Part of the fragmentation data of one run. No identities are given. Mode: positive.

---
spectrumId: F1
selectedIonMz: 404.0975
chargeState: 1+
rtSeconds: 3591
MZ: [103.9271,156.0433,195.0707,237.1131,246.2162,263.9282,268.7865,296.1649,323.6576,338.2156,339.2186,340.2209,359.0581,369.2365,370.2421,371.2448,372.2468,373.0923,374.0968,377.0550,385.0801,385.2612,385.9161,386.0822,386.3291,388.1157,389.1195,395.0671]
I: [3,2,3,3,2,2,3,6,2,9,14,13,5,5,20,100,98,13,7,4,2,4,2,8,2,25,8,4]

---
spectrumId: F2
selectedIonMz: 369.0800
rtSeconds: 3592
MZ: [210.1490,337.2122,350.0660,351.0693]
I: [3,32,100,59]

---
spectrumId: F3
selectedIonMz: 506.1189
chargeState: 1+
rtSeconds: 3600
MZ: [306.0763,384.0504,385.0535,397.1415,411.0976,412.0453,412.1010,413.0488,461.1134,487.0923,488.0961]
I: [2,19,5,2,4,100,16,27,6,68,25]

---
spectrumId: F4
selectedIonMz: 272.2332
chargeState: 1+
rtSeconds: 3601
MZ: [79.9067,93.0574,105.9452,108.0445,120.0238,121.9251,128.1432,128.9987,179.0469,189.9319,190.9401,199.2155,206.1749,212.7721,220.1821,225.0602,232.1740,250.0500,252.0714,253.8977,254.0455,254.2480,254.2843,255.0750,255.1704,263.0875,264.0712,269.3226]
I: [6,25,7,28,17,6,14,5,20,11,59,6,6,6,5,7,6,13,14,7,7,8,14,8,100,7,7,5]

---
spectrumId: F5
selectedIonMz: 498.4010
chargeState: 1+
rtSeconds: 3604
MZ: [132.9341,165.0330,167.0232,252.7694,271.9866,324.0589,358.9325,366.0832,381.2651,385.0717,405.0809,429.0800,453.1460,453.3452,480.1302,480.9878,481.1037,481.3392]
I: [6,4,4,5,5,4,4,5,13,5,7,4,9,100,30,7,14,9]

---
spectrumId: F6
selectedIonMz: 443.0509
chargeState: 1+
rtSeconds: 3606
MZ: [385.0583,396.0507,397.0581,413.0530,426.0485]
I: [3,28,100,23,2]

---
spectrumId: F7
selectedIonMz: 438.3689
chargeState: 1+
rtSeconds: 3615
MZ: [202.0498,237.0663,265.0603,331.0714,338.2343,339.2370,366.0872,393.3103,394.0825,394.1402,394.3146,395.0662,395.1260,396.1306,411.0748,411.1003,412.0710,412.0947,413.0853,421.0812,421.2692,422.1136,422.1708,424.0929]
I: [22,3,9,5,2,3,11,3,12,12,33,10,8,3,2,7,15,100,9,2,5,83,6,10]

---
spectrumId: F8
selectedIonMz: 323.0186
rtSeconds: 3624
MZ: [251.0339,295.0237,304.0240,305.0275,323.0186]
I: [9,13,100,24,13]

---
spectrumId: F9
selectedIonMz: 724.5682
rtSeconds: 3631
MZ: [210.8077,220.0681,277.7531,285.7216,324.2225,350.9791,353.4344,380.9857,384.8011,425.0842,434.5048,505.1047,506.1068,517.1292,523.1139,524.1174,595.5194,599.3178,609.3324,678.1213,679.1503,679.4116,689.0827,698.1242,706.1552,707.0861,708.0999,708.3696]
I: [5,4,6,5,5,4,6,5,5,4,5,19,34,5,45,100,5,6,5,6,13,30,12,8,10,21,8,5]

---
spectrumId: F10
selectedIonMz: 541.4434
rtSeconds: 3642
MZ: [201.1024,453.3442,496.1230,497.0760,513.0728,514.1035,523.1135,524.1196]
I: [100,3,11,4,2,3,76,4]

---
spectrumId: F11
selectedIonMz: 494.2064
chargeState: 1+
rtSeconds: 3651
MZ: [126.8296,142.9743,158.8104,168.9515,179.1187,219.1061,239.8321,259.1180,277.1281,287.9191,304.1949,345.1544,363.1654,385.0229,393.0864,413.0703,431.1911,449.0979,449.1487,449.2022,466.1036,475.4178,476.0912,476.1214]
I: [2,2,2,2,2,3,2,15,5,2,3,12,28,3,13,3,8,100,99,13,7,3,5,7]

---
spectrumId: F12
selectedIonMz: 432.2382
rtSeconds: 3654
MZ: [267.1227,281.1018,369.1696,387.0878,387.1784,387.1990,414.0800,418.0872]
I: [10,6,6,4,100,32,8,8]

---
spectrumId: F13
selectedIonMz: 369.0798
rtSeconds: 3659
MZ: [210.1490,227.1754,228.1596,242.1751,322.0343,337.2122,350.0660,351.0693]
I: [8,3,4,4,2,79,100,57]

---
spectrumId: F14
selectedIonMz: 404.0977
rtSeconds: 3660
MZ: [124.0046,173.9815,222.8993,224.2585,281.7991,299.1142,311.1904,327.0063,337.2141,338.2164,339.2181,340.2218,358.8559,359.0595,366.4343,369.2398,370.1033,370.2417,371.1073,371.2445,372.2469,373.0917,374.0960,386.0853,387.1076,388.1150,389.1190,395.0668]
I: [4,4,4,4,3,4,3,4,4,5,15,10,3,8,4,7,7,17,4,100,96,44,12,11,6,58,24,7]

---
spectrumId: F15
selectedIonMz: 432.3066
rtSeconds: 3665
MZ: [220.0497,249.1123,267.1227,281.1018,369.1699,369.2273,387.0899,387.1765,387.1957,404.0714,409.0819,414.0802,418.0872,419.0905]
I: [6,4,16,3,5,3,12,56,100,4,6,12,73,11]

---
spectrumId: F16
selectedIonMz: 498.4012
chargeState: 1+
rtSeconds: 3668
MZ: [190.1510,212.9187,302.7214,361.4361,364.6959,381.2650,385.3850,389.6649,420.3525,439.8196,450.2418,451.3252,453.1221,453.3451,465.2133,466.2348,480.1307,480.2973,480.3511,481.3398]
I: [7,6,6,7,7,12,6,7,7,7,6,8,9,100,6,7,11,13,8,11]

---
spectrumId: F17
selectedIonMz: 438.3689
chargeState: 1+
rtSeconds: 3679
MZ: [202.0498,265.0613,331.0717,366.0879,393.3106,394.0827,394.1399,394.3146,395.0659,411.0998,412.0704,412.0943,413.0857,422.1135,422.1700]
I: [15,4,3,5,10,8,9,100,6,3,6,68,6,51,4]

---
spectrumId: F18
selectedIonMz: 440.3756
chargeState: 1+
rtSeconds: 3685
MZ: [202.0498,203.0529,265.0606,331.0708,340.3215,366.0873,394.0829,394.3142,395.0665,395.1242,395.3176,396.0695,396.1108,412.0930,413.0768,422.1136,423.1168,423.1730]
I: [20,2,7,3,6,8,9,3,19,48,19,4,2,100,58,69,20,2]

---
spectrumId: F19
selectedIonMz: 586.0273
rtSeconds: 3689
MZ: [191.9662,217.7564,237.1020,245.2206,266.2925,285.1903,306.6989,364.8966,405.9688,414.2870,469.4401,485.3577,505.5291,539.8802,540.0803,541.1241,557.0939,558.0955,568.1162,568.4691,579.6444]
I: [6,6,10,5,6,6,6,6,6,5,8,10,7,7,14,100,8,14,37,8,7]

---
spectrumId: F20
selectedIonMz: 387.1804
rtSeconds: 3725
MZ: [227.1755,228.1595,242.1751,281.1020,331.1305,337.2121,355.2228,369.2382]
I: [3,3,2,4,6,35,29,100]

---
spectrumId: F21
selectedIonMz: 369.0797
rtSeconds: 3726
MZ: [210.1490,227.1755,228.1595,242.1751,337.2122,350.0660,351.0693]
I: [7,3,4,4,76,100,53]

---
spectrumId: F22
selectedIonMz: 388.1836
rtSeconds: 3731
MZ: [202.0499,203.0532,279.0289,287.1410,337.2124,338.2152,342.1102,355.2228,356.2259,369.0868,369.2383,370.0712,370.2419,373.0919]
I: [49,9,3,2,20,9,7,30,14,3,100,2,52,39]

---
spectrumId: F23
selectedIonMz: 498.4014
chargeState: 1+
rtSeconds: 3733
MZ: [126.0604,165.0708,219.9628,220.9723,223.7822,225.9006,225.9037,238.7610,262.8723,302.7498,344.0154,354.0253,433.7100,453.3122,453.3459,466.7429,480.1292,481.1071]
I: [7,5,6,6,6,5,5,5,5,6,7,5,6,10,100,7,16,11]

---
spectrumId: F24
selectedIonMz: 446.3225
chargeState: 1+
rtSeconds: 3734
MZ: [176.8821,183.2159,201.0073,204.1659,210.8308,245.1532,257.9579,262.9249,289.0587,336.2223,353.1873,365.2021,373.8743,375.2974,383.1483,383.2424,385.0740,391.1423,401.1558,410.2896,428.3007,429.0720]
I: [4,4,4,4,4,4,4,6,4,4,8,5,3,4,50,10,4,10,6,6,100,10]

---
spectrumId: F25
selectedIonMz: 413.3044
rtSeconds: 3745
MZ: [175.0028,305.1157,323.0812,341.0920,350.0660,368.0766,377.1130,385.0540,385.0825,385.1665,395.0663,395.1240,396.0696]
I: [3,4,4,5,2,100,9,8,4,2,67,69,19]

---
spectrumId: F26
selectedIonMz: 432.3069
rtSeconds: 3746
MZ: [267.1227,281.1020,369.1697,387.1791,387.2000,418.0871]
I: [9,7,6,100,13,13]

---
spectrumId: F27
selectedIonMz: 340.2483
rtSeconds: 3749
MZ: [209.1649,210.1490,227.1755,228.1594,267.7228,276.7278,277.2295,322.0346,331.2541,331.7556]
I: [5,26,17,5,3,100,18,7,63,9]

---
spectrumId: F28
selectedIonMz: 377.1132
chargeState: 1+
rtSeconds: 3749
MZ: [303.0398,321.0507,331.0713,349.0817]
I: [3,14,19,100]

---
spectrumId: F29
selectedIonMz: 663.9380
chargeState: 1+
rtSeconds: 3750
MZ: [288.7625,298.1833,326.2794,327.2838,336.2273,337.2316,338.2146,338.2327,346.7031,430.7999,436.3373,437.3192,437.3386,438.3232,452.3592,453.3631,454.3658,505.8963,544.3452,563.3967,564.4022,580.3513,645.0867,645.4962,646.0974,646.5015,647.3544,657.2564]
I: [4,5,8,12,7,12,5,6,4,4,9,16,10,20,9,28,31,4,4,11,59,5,13,100,7,8,5,4]

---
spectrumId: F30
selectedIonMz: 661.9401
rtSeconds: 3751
MZ: [209.1649,210.1489,226.1916,309.2538,326.2804,336.2282,337.2122,417.3234,418.3059,434.3493,435.3333,436.3172,452.3598,453.3411,453.3644,534.4372,535.4214,544.3850,550.4307,551.4628,552.4472,561.4122,562.3962,563.3994,617.5114,643.4904,644.1074,644.4946]
I: [6,7,3,8,27,31,14,4,3,3,28,51,85,3,5,3,6,4,2,2,3,13,70,4,4,100,2,9]

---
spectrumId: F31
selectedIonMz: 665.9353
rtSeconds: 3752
MZ: [222.9027,241.1071,259.1177,277.1276,285.3365,287.1225,327.1444,331.3482,345.1542,352.3237,363.1648,376.0455,383.8524,431.1914,449.2017,517.2285,535.2390,595.9600,598.0073,603.2642,610.5646,621.1630,621.2753,647.5240,648.0981,648.1407,648.5240]
I: [4,18,33,12,5,4,12,4,100,5,39,5,6,77,73,46,46,5,4,7,5,10,11,16,5,8,6]

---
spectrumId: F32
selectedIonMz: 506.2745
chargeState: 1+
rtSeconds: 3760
MZ: [306.0773,384.0516,385.0556,397.1419,399.1353,412.0470,412.1026,413.0505,413.1156,443.2086,443.2658,443.3884,461.1176,461.2235,487.0937,488.0978]
I: [23,12,5,4,2,54,5,25,11,9,4,2,3,100,23,11]

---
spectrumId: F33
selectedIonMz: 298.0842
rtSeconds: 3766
MZ: [93.0571,108.0444,253.1646,280.2626,288.0715,289.0789]
I: [4,9,2,2,4,100]

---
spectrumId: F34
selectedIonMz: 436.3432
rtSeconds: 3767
MZ: [166.1591,182.1540,209.1650,210.1490,210.1683,211.1523,226.1915,227.1949,228.1594,309.2539,325.2966,326.2804,335.2444,336.2282,337.2316,417.3225,418.3257]
I: [2,2,26,20,9,6,54,17,4,3,2,4,5,100,57,31,26]

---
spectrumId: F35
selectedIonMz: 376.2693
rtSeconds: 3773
MZ: [266.2478,303.0399,321.0507,331.0713,349.0818]
I: [2,3,13,18,100]

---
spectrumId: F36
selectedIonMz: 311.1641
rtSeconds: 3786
MZ: [119.0491,157.1013,175.1116,237.1122,255.1227,293.1501,293.1548,293.1748,294.2064]
I: [2,12,4,36,48,2,2,100,2]

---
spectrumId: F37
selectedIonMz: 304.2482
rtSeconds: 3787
MZ: [175.0025,204.0444,205.0479,220.0394,221.0429,232.0394,233.0427,248.0344,249.0376,275.0450,276.0292,276.0490,277.0325,294.0397]
I: [9,42,7,60,9,100,21,31,8,12,78,17,14,4]

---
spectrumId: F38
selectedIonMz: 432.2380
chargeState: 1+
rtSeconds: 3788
MZ: [267.1228,268.1260,281.1020,282.1049,320.9182,322.9152,352.2042,370.1729,385.0923,387.1777,387.1975,388.1813,388.2005,400.1149,403.1019,404.1057,415.0815,417.1180,418.0865,418.1258,419.1297]
I: [13,20,3,4,5,2,3,7,2,12,6,100,43,2,24,5,3,2,3,34,6]

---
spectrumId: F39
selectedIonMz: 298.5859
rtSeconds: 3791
MZ: [93.0572,108.0444,289.0790,290.0823]
I: [5,9,100,9]

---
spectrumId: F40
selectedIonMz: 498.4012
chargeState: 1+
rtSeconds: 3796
MZ: [136.9762,137.8633,140.0522,174.0677,229.7389,233.1650,350.6508,395.0625,452.4235,453.0786,453.3463,470.0506,473.7963,480.1271,481.1051]
I: [7,7,7,7,7,5,8,6,7,9,100,8,7,20,14]

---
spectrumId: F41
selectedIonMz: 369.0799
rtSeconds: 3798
MZ: [210.1490,227.1756,228.1595,242.1752,324.3262,337.2123,350.0661,351.0694]
I: [6,2,3,4,2,62,100,52]

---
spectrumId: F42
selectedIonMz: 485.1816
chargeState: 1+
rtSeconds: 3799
MZ: [143.1209,176.7979,181.8021,202.0508,210.1497,240.9449,280.9868,304.1931,321.1133,338.2189,356.2289,405.3004,413.1329,415.1067,423.2749,426.4101,434.1027,441.1066,441.1264,450.3210,453.3443,459.0974,467.3235,468.0815,468.1213,468.3051,468.3303,469.0813]
I: [9,13,12,12,14,11,11,13,13,15,12,16,15,38,25,47,10,42,20,15,26,98,28,28,11,11,17,100]

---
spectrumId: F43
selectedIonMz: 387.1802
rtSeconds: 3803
MZ: [227.1754,228.1594,242.1751,263.0914,281.1020,331.1305,337.2121,355.2228,369.2382,369.3134]
I: [3,3,2,2,5,15,34,31,100,4]

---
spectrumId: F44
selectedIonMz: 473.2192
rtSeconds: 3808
MZ: [355.2747,373.2852,375.2916,391.2960,393.3019,454.2149,455.2095]
I: [3,80,3,51,2,4,100]

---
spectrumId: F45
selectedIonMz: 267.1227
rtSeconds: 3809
MZ: [95.9533,107.1420,113.0600,119.0492,131.0700,134.1561,137.0597,187.9592,216.1731,221.7785,240.0790,244.0595,245.0578,248.2117,249.1123,249.1854,253.0648,262.0704]
I: [3,3,5,27,7,3,12,4,3,3,3,33,14,6,87,6,100,8]

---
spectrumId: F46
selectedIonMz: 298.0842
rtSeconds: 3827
MZ: [93.0573,108.0444,284.0868,288.0709,289.0790]
I: [5,8,2,3,100]

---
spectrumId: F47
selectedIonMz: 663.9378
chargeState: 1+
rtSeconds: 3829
MZ: [326.2802,327.2844,328.2859,336.2283,337.2314,337.6697,435.3337,436.3366,437.3194,438.3235,452.3579,453.3629,454.3662,505.9496,506.0539,537.4219,563.3925,564.4025,565.4039,583.9626,591.9022,592.9050,600.3531,645.0894,645.4966,645.9826,646.0952,646.4990]
I: [6,17,8,6,18,5,9,14,16,25,9,45,42,6,11,5,13,52,8,7,29,11,6,13,100,8,10,13]

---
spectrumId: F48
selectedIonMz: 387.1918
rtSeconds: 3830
MZ: [210.1490,227.1755,228.1594,242.1751,331.1305,337.2120,355.2228,369.2382]
I: [2,4,3,3,38,41,32,100]

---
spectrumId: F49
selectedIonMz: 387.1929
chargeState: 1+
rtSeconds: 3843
MZ: [202.0501,331.1307,332.1341,337.2123,338.2160,355.2231,356.2263,369.2386,370.2420]
I: [5,100,71,11,4,18,4,65,19]

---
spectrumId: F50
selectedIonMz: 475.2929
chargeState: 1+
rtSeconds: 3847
MZ: [124.0912,142.0922,145.0683,168.8204,202.9093,213.0806,244.0890,265.0613,297.2058,321.3147,332.1292,338.9760,385.2298,387.1931,387.2521,388.1960,398.2939,405.2437,409.2426,430.0530,430.2079,447.0970,452.2636,453.6754,457.1021,457.1291,457.3664,466.2675]
I: [3,3,2,2,2,3,3,3,2,2,5,3,3,41,4,100,2,3,3,4,4,5,3,2,5,3,3,8]

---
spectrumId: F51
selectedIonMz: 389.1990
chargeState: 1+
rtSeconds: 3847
MZ: [98.9211,102.9145,103.8676,126.8544,148.1311,167.9347,176.0646,188.1459,206.1118,255.9486,268.7020,307.9630,317.8802,331.1225,332.1341,333.1361,357.2272,361.0463,370.2425,371.2451,374.0929]
I: [2,2,3,3,3,3,3,3,3,3,3,3,3,8,35,100,7,4,11,16,2]

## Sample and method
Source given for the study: environmental samples
Instrument: LTQ Orbitrap Velos Pro
Setting: East Elk stream
Time: day 7
Treatment: DBNPA biocide
Health: hydraulic fracturing unimpacted
Microcosm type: biotic
Material: stream water
Dataset: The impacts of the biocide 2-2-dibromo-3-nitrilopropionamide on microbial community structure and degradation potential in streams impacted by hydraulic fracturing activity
